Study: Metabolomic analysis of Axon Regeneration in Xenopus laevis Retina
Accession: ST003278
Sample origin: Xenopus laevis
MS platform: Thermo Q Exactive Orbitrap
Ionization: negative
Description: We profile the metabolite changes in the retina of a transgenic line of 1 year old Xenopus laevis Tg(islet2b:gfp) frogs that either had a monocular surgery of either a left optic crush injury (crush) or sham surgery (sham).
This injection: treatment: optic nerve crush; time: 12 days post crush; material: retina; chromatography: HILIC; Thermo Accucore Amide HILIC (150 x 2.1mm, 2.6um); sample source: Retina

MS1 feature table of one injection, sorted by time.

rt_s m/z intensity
236 602.3024 6.3e3
237 68.9944 2.7e4
237 540.3311 6.3e3
237 158.0715 2.7e3
238 159.8685 8.8e3
238 137.0081 7.8e3
238 556.3176 3.7e3
238 149.0098 3.2e3
239 190.9278 5.1e4
239 128.9585 2.7e4
239 135.9700 2.3e4
239 146.9377 1.0e4
239 132.8700 6.8e3
239 267.0736 5.3e3
239 230.0071 4.3e3
239 119.9927 3.8e3
239 303.0503 3.2e3
239 150.9406 3.1e3
239 218.0888 2.8e3
239 160.0065 2.5e3
240 173.0943 3.6e3
241 208.9341 2.5e3
242 172.0573 2.9e3
244 144.9908 3.0e4
244 68.9944 2.8e4
244 538.3153 5.1e3
245 173.0843 4.6e4
245 172.0835 2.4e4
245 159.8686 8.5e3
245 172.0933 5.7e3
245 135.0302 4.5e3
246 187.8607 3.5e4
246 189.8574 2.6e4
246 189.9309 2.4e4
246 156.0558 1.7e4
246 196.0471 7.8e3
246 164.0039 7.4e3
246 172.1089 4.7e3
246 288.0880 3.3e3
246 134.8673 3.1e3
